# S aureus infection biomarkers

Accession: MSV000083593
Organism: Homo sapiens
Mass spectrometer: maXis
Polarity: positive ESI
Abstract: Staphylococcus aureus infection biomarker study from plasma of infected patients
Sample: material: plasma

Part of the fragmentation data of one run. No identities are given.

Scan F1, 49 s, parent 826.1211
188.0704:48 205.0955:10 622.0294:100 623.0325:15

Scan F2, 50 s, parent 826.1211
146.0593:3 188.0702:46 189.0735:6 205.0966:14 622.0284:100 623.0319:14

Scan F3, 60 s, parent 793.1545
137.0938:3 154.1225:28 155.1097:5 172.1323:100 173.1352:22 644.0063:4

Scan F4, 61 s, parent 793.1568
137.0920:5 154.1217:33 155.1228:4 172.1331:100 173.1344:12

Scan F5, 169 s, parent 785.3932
129.1009:100 183.1474:37 217.0815:36 240.1309:41 313.1830:36 369.1745:46 466.1939:30 483.2280:42 693.3618:48 785.3979:55

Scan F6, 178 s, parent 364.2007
177.0371:14 364.2004:100

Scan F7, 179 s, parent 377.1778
275.1489:2 319.1229:4 319.1712:56 320.1734:5 321.1812:2 377.1775:100

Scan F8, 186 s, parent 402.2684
89.0593:16 91.0585:5 103.0742:100 133.0815:37 147.0937:8 175.0908:9 177.1173:8 185.0156:5 221.1348:6 385.2419:6

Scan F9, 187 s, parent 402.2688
87.0391:4 89.0610:21 103.0750:100 104.0569:4 133.0853:44 147.0986:9 151.9755:4 190.0069:4 246.9162:5 385.2496:5

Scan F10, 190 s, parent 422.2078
130.0596:6 224.0514:7 331.2135:8 363.1989:100 364.2011:26 422.2057:47

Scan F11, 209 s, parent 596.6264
110.0715:71 127.0849:48 143.1180:46 147.0461:41 155.0823:59 213.0854:66 263.1395:100 264.1383:22 310.1401:33 492.2234:29

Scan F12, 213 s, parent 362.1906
207.1532:84 251.0754:83 252.0866:100

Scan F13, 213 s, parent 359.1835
99.0454:68 189.0437:50 207.0509:58 233.0719:63 240.1152:50 243.1188:45 251.0783:100 255.1100:44 277.0991:56 321.1138:71

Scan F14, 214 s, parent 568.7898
110.0703:70 127.0868:31 155.0789:34 185.0913:37 213.0856:71 227.1116:38 263.1380:100 310.1391:30 372.1996:30 542.3028:55

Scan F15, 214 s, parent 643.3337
148.0451:6 251.0803:6 278.1030:4 378.1381:5 448.5347:5 582.0146:5 599.2835:6 602.0280:5 643.3304:100

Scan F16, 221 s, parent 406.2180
149.0583:45 204.9746:44 233.0735:100 247.0883:56 277.0855:46

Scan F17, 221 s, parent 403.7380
133.0847:19 154.0503:38 159.0915:17 173.0798:18 181.0365:37 185.0533:100 233.0663:34 251.0813:64 277.1004:37 298.1167:21

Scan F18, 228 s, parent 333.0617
195.0722:12 213.1026:14 226.0694:28 229.0964:10 240.0924:37 241.0971:100 255.1113:38 283.1092:29 284.1075:13 333.0619:20

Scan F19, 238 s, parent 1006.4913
110.0703:18 155.0802:19 263.1382:100 367.2328:36 395.2286:40 464.2144:24 563.2825:20 808.8788:34 809.3810:30 1006.4969:62

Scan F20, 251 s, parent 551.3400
295.1558:4 331.2174:7 549.3168:13 551.3389:100

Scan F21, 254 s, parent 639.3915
249.1313:3 251.0052:3 267.1089:2 518.1838:3 637.3269:3 639.3945:100

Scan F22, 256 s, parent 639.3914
184.0733:4 430.6685:4 488.9464:5 538.0075:4 582.0151:4 602.0306:4 637.3737:9 639.3925:100

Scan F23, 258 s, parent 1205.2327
175.1071:34 388.0983:64 472.2798:25 473.1896:31 501.1849:59 572.2147:100 573.2274:31 643.2535:65 644.2586:24 756.3461:32

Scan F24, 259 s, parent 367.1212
137.0091:7 194.1141:7 203.0364:21 219.1768:6 221.0467:71 239.0587:100 240.0630:12 241.0893:6 243.0500:10 348.1462:6

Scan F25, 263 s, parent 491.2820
113.0796:5 201.0925:9 229.0855:29 315.1813:8 373.2203:10 405.2591:5 431.2191:6 431.2589:27 433.2645:8 491.2801:100

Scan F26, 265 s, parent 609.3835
86.0970:1 124.0888:3 159.0980:2 299.1383:1 303.1667:1 607.3706:1 609.3831:100

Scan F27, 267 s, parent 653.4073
101.0600:2 120.0811:2 211.1432:2 213.0778:2 256.1196:2 299.1436:2 339.2071:2 381.1438:2 458.2680:1 653.4064:100

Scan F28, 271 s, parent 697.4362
187.1083:14 215.1057:3 271.2047:4 299.1172:3 300.1359:4 315.0899:4 443.1392:4 463.9503:4 695.4279:4 697.4312:100

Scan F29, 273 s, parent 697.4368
147.9995:6 187.1091:15 257.0659:6 275.0799:14 355.0360:9 439.1654:7 522.2750:7 635.4130:6 695.4203:10 697.4323:100

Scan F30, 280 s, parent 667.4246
188.0649:2 233.0866:4 247.0853:2 267.0959:2 291.0858:2 315.0961:4 315.1356:7 443.1448:2 622.0466:3 667.4227:100

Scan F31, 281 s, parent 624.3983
393.9698:3 475.9900:4 477.9893:6 540.0051:14 558.0175:5 622.0286:100

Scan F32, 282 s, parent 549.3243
100.9933:5 184.0723:13 228.9668:5 489.1758:5 489.3071:25 547.3408:5 549.3235:100

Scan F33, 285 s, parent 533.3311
87.0570:3 119.0908:3 137.0969:3 190.9545:5 357.2426:3 359.2569:8 445.1472:4 491.2791:5 533.3305:100

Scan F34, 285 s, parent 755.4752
104.1069:4 184.0734:22 201.1271:7 755.4800:100

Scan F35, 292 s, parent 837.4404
120.0776:11 187.1435:48 215.1413:25 217.1337:10 249.1202:11 254.1570:10 272.1710:15 328.2264:15 343.2065:100 344.2076:27

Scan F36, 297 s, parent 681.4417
170.8243:2 209.0967:2 299.1380:13 300.1398:4 331.1284:2 411.1518:4 429.1551:4 430.1680:2 622.0282:5 681.4391:100

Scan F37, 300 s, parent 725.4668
227.0150:6 244.1350:4 326.0969:5 361.0511:5 563.0438:5 723.4308:6 725.4629:100

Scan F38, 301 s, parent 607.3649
184.0777:5 187.1478:3 240.0682:3 547.3538:12 563.1390:3 607.3679:100

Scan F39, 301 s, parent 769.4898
120.0794:22 129.1024:17 167.0850:30 168.0881:7 184.0759:10 207.1123:27 208.1139:7 235.1074:10 244.0980:7 769.4930:100

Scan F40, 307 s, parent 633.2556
129.0933:16 189.1036:13 205.0984:14 227.1193:12 255.1097:12 283.1001:24 299.1358:100 300.1374:17 301.1149:40 383.1478:16

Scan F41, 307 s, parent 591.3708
158.0630:5 207.1562:5 299.1445:5 366.3065:5 391.0305:5 437.0728:6 549.3236:5 591.3723:100

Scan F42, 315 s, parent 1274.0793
129.1015:30 136.0752:21 226.1188:33 230.1139:100 354.1749:21 358.1723:68 462.2236:39 575.3068:25 761.4023:26 874.4865:21

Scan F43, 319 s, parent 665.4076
120.0793:17 129.1029:12 187.1039:9 240.1343:10 299.1373:24 302.1330:8 315.0862:7 492.1054:8 622.0319:9 665.4102:100

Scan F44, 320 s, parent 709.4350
129.1040:6 254.1580:5 288.1432:5 649.4153:5 709.4350:100

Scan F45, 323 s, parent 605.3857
98.9882:6 173.0708:4 184.0711:7 187.1132:4 195.1360:5 213.0807:7 247.1672:5 335.0809:6 605.3878:100

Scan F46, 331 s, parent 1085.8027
120.0811:30 129.1015:15 136.0744:53 169.0952:28 191.1041:11 219.1517:10 270.1411:27 288.1546:100 416.2136:13 440.2141:22

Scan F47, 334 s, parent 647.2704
205.0975:8 255.1106:7 271.1091:6 299.1380:100 300.1436:17 301.1482:8 327.1357:6 441.1633:8 443.1857:6 647.2684:14

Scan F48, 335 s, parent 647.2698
190.0837:8 286.1306:5 299.1378:100 300.1399:16 301.1172:5 326.1221:5 327.1376:6 441.1635:10 443.1806:7 647.2706:10

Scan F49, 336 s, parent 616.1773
498.1465:4 499.1569:2 555.1672:3 557.1631:35 558.1163:3 558.1664:14 559.1647:3 614.1794:6 616.1770:100

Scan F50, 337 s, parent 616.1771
431.9878:3 477.9873:3 555.1586:4 556.1736:3 557.0887:4 557.1570:48 558.1675:21 559.1558:6 614.1868:11 616.1740:100

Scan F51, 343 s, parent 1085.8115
120.0806:34 129.1007:20 136.0756:59 141.1046:16 169.0953:28 216.0999:20 248.1234:26 288.1540:100 416.2151:43 440.2123:24

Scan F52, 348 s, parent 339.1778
141.0529:9 189.0464:8 215.0278:8 231.0931:6 255.0870:6 261.0281:16 262.0419:6 263.0705:6 265.1380:11 339.1812:100

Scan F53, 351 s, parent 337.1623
93.0657:5 131.0899:5 141.0568:6 171.0337:8 189.0451:8 215.0217:13 219.0173:7 233.0380:9 281.1035:6 337.1618:100

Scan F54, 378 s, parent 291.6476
104.1072:47 112.9874:20 154.9426:12 162.9445:17 184.0737:100 190.9632:25 198.9698:43 216.9780:51 228.9752:22 244.0267:13

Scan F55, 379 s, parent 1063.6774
104.1070:17 184.0736:37 502.3315:5 520.3425:100 521.3456:26 522.3486:4 544.3427:94 545.3463:27 546.3488:5 1063.6787:27

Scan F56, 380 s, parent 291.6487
104.1071:43 125.0003:18 136.9319:15 162.9467:19 172.9543:29 184.0728:100 190.9641:37 198.9687:21 216.9798:59 228.9816:24

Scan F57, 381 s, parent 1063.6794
104.1070:21 184.0739:45 502.3321:5 520.3428:100 521.3459:25 526.3329:5 542.3260:5 544.3433:96 545.3465:26 1063.6792:20

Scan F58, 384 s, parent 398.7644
86.0977:15 125.0026:24 163.0184:39 181.0292:21 184.0725:30 319.1971:36 331.2201:17 337.2076:100 338.2084:18 339.2238:27

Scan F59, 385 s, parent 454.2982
155.0089:4 239.2422:4 282.2830:17 313.2762:100 314.2802:20 315.2849:4

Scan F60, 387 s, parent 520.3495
104.1091:15 125.0016:5 146.9846:11 184.0765:100 185.0793:6 313.2797:13 314.2823:3 459.2581:6 520.3509:8

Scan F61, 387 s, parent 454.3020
85.1035:8 184.0716:8 228.9864:5 257.2546:10 282.2848:19 313.2820:100 314.2809:17 331.2289:5

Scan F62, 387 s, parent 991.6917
184.0764:100 185.0792:6 496.3484:40 497.3537:11 991.6928:5

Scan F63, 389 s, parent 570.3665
104.1087:15 125.0019:4 184.0764:100 185.0792:6 552.3563:3 570.3676:12

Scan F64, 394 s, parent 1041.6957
104.1071:20 184.0741:44 478.3319:5 496.3424:100 497.3456:25 528.3473:5 546.3585:96 547.3620:27 548.3651:5 1041.6920:23

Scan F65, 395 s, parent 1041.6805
104.1057:27 184.0711:52 478.3242:7 496.3349:100 497.3381:23 528.3401:4 546.3503:90 547.3541:26 548.3541:4 1041.6831:14

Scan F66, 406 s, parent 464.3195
155.0117:4 292.3054:100 293.3100:22 310.3179:22 311.3198:5 390.2826:5 446.3156:4

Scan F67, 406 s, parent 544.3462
89.0612:4 104.1086:35 133.0883:4 146.9835:21 184.0757:100 185.0771:6 339.2923:13 485.2693:66 486.2788:17 544.3433:8

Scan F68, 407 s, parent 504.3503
86.0995:3 104.1087:36 146.9832:16 184.0755:4 443.2605:27 444.2617:6 445.2756:100 446.2772:22 447.2814:4 504.3487:9

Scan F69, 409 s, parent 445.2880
123.0827:17 141.0573:15 149.0622:22 151.0777:32 167.0737:47 169.0527:35 169.0883:14 195.0689:100 223.0647:55 241.0747:16

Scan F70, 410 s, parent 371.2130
121.0660:32 123.0819:27 141.0538:16 149.0620:48 151.0781:21 167.0732:94 169.0547:21 193.0556:13 195.0683:100 223.0636:32

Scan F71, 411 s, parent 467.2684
155.0134:11 292.2987:24 293.3041:11 310.3141:11 311.3098:6 347.1903:5 391.1754:5 393.1833:6 465.2463:50 467.2614:100

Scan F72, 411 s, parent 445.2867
149.0612:63 151.0766:42 167.0730:57 169.0536:36 179.0361:30 193.0526:52 195.0685:100 221.0478:73 223.0635:60 241.0748:20

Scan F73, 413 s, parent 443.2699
151.0407:27 151.0775:14 167.0715:10 179.0361:100 180.0399:11 193.0524:18 195.0666:29 221.0471:84 222.0498:12 223.0637:17

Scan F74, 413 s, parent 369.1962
121.0666:9 137.0641:9 149.0607:10 151.0429:47 152.0513:8 179.0380:100 180.0407:15 193.0507:12 221.0452:42 308.2677:7

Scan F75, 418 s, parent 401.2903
95.0872:21 163.0184:23 181.0275:17 184.0728:24 313.2076:18 319.1947:24 337.2047:100 338.2092:33 339.2238:40 355.2110:16

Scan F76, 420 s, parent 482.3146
98.9823:6 173.0175:3 184.0677:9 310.3044:16 311.3105:5 341.2957:100 342.2992:29 343.3001:5 479.2456:8

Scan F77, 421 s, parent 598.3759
101.0579:9 104.1047:13 129.0859:11 133.0842:19 155.0079:10 177.1055:9 184.0682:100 341.2988:43 580.3630:9 598.3732:11

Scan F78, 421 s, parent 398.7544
124.9947:11 163.0109:10 181.0215:12 184.0663:15 216.9753:13 319.1860:22 321.2080:10 337.1986:100 338.2032:20 339.2117:21

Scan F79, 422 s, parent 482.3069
155.0055:4 184.0680:3 310.2983:20 311.3008:5 341.2924:100 342.2952:19

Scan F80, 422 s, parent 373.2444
95.0459:13 97.0605:8 113.0559:17 123.0392:10 125.0181:35 139.0336:12 141.0499:66 167.0288:40 168.0321:8 169.0429:100

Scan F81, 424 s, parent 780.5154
133.0788:6 146.9745:29 147.0951:5 184.0652:100 575.4772:8 597.4589:16 598.4634:4 721.4439:13 723.4533:5 780.5151:13

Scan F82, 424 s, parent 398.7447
124.9941:14 163.0087:27 184.0654:24 313.1871:9 319.1778:40 331.2020:22 337.1902:100 338.1900:17 339.2059:22 355.1999:11

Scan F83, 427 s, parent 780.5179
133.0797:9 146.9755:36 184.0643:100 575.4815:7 597.4600:17 598.4620:6 599.4697:6 721.4483:13 722.4506:7 780.5209:15

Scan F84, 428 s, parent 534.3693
86.0919:8 104.1019:63 124.9943:13 133.0777:4 166.0561:6 184.0655:100 185.0702:8 240.0885:6 532.3522:6 534.3686:31

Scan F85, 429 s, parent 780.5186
133.0807:9 146.9760:21 184.0659:100 575.4816:8 597.4627:17 598.4656:8 721.4527:13 722.4526:5 723.4603:5 780.5200:12

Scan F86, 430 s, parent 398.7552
124.9981:16 163.0139:25 184.0688:32 313.1989:14 319.1900:34 331.2088:28 337.1993:100 338.2000:29 339.2119:28 355.2141:11

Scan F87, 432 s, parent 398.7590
124.9989:12 163.0113:23 184.0713:34 216.9773:12 319.1937:19 331.2094:22 337.2011:100 338.2047:18 339.2190:17 355.2172:9

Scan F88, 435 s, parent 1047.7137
104.1044:9 184.0690:21 506.3499:5 524.3600:100 525.3633:26 526.3665:4 1047.7142:12

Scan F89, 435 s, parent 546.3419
104.1048:38 146.9784:23 184.0686:10 341.2969:25 342.3019:6 487.2684:100 488.2731:24 489.2759:4 506.3499:4 546.3417:8

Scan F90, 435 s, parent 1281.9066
104.1041:5 184.0692:100 185.0720:5 524.3604:46 525.3649:11 758.5540:30 759.5569:13 760.5683:12 761.5753:3 1281.9081:9

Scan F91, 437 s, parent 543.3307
103.0717:7 104.1036:47 133.0810:5 146.9761:16 184.0683:64 185.0706:6 216.9731:5 341.2942:18 487.2651:100 506.3469:8

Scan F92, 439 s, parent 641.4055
89.0583:21 101.0556:31 129.0856:22 133.0805:100 143.1010:17 147.0957:67 173.1064:18 177.1066:25 184.0698:31 191.1196:31

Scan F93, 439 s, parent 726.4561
89.0562:53 129.0870:45 133.0813:100 143.1003:38 147.0962:37 177.1024:36 178.1116:24 184.0649:42 191.1207:51 205.1348:36

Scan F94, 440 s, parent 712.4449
129.0867:28 133.0806:74 143.1010:25 147.0971:39 177.1031:26 184.0694:19 191.1187:46 299.0513:100 300.0503:28 301.0472:20

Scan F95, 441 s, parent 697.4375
89.0566:18 103.0718:34 129.0863:41 133.0802:100 143.1002:29 147.0952:49 177.1038:49 184.0634:48 191.1214:42 205.1358:31

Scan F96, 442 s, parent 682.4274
101.0547:52 129.0863:57 133.0801:100 143.1016:42 147.0941:74 177.1038:60 184.0635:37 187.1218:33 191.1195:56 205.1365:29

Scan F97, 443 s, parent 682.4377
89.0576:35 101.0575:34 103.0713:32 129.0878:42 133.0818:100 147.0972:60 177.1066:41 184.0678:43 191.1236:54 205.1382:36

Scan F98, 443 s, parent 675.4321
101.0577:31 129.0869:50 133.0819:100 143.1019:29 147.0958:61 177.1071:41 184.0690:51 191.1223:61 205.1386:26 235.1481:21

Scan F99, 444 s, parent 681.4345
101.0566:37 129.0871:42 133.0818:100 143.1026:54 147.0970:59 177.1077:53 184.0692:42 187.1285:25 191.1224:43 205.1379:26

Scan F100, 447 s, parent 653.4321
89.0567:28 101.0583:49 129.0876:21 133.0828:100 143.1045:24 147.0984:55 173.1152:21 184.0690:26 191.1222:33 205.1383:24

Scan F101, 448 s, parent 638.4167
89.0591:14 101.0551:14 129.0880:20 133.0811:23 143.1014:11 147.0978:23 177.1066:18 184.0698:100 191.1248:21 205.1415:19

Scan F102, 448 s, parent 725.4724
101.0576:23 129.0871:40 133.0831:100 143.1032:37 147.0993:65 173.1145:30 177.1080:42 184.0695:40 187.1292:28 191.1234:49

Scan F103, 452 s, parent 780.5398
146.9790:82 184.0701:100 575.4969:22 597.4772:40 598.4787:16 599.4912:15 721.4706:28 722.4705:12 723.4803:16 780.5399:32

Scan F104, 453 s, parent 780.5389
146.9793:54 184.0701:100 575.4948:10 597.4772:29 598.4786:11 599.4891:13 721.4650:21 722.4708:10 723.4847:9 780.5392:23

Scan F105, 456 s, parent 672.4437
89.0555:28 129.0895:43 133.0840:100 143.1047:33 147.1005:84 177.1084:70 184.0713:49 191.1239:46 205.1405:32 213.1071:29

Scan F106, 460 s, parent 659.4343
101.0580:47 129.0879:32 133.0837:100 143.1036:50 147.0984:78 161.1107:23 173.1151:26 177.1095:38 184.0725:24 191.1248:45

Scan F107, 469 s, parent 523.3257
104.1050:13 124.9997:6 184.0734:100 185.0748:6 337.1253:4 409.1902:6 411.1997:14 506.3658:4 521.3128:15 523.3275:85

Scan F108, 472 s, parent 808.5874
146.9824:25 184.0738:100 185.0768:4 603.5367:7 623.5040:4 625.5199:17 626.5228:6 749.5135:13 750.5157:6 808.5865:19

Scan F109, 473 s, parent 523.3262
104.1087:6 125.0005:3 184.0740:97 185.0779:7 409.1827:6 410.1850:5 411.2029:12 521.3137:25 523.3268:100

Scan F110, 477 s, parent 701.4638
101.0589:23 129.0896:32 133.0847:73 143.1058:20 147.1005:41 177.1096:21 184.0715:100 191.1243:29 205.1420:18 519.3631:35

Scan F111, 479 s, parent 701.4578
103.0742:16 129.0894:30 133.0843:68 143.1047:29 147.1004:39 173.1165:16 177.1096:17 184.0725:100 191.1246:22 205.1433:25

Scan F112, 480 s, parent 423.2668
102.0898:13 118.9802:8 124.9999:15 174.9891:15 184.0725:27 188.9999:13 191.0024:10 199.0226:13 203.0172:9 423.2689:100

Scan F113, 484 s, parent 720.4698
101.0581:9 129.0878:9 133.0839:24 143.1051:16 147.0976:10 177.1096:10 184.0716:100 187.1290:13 191.1241:16 205.1426:14

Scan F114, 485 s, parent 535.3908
101.0579:10 219.1324:15 231.1719:9 251.0373:6 282.2695:7 283.1828:15 339.2448:100 340.2505:23 533.3717:11 535.3857:16

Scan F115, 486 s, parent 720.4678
101.0583:11 129.0897:10 133.0825:15 143.1049:14 147.1000:15 177.1065:9 184.0710:100 185.0732:6 187.1308:6 191.1262:11

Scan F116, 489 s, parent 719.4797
89.0598:7 101.0579:6 129.0900:11 133.0836:17 147.1001:12 177.1108:14 184.0711:100 191.1258:9 205.1414:10 719.4875:42

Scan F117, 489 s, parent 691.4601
101.0578:36 103.0725:13 129.0898:29 133.0848:64 143.1052:34 147.0984:55 173.1140:16 184.0707:100 191.1243:31 205.1420:27

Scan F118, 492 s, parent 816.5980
146.9830:7 184.0754:100 185.0788:10 633.5296:5 757.5242:14 758.5280:6 816.5992:7
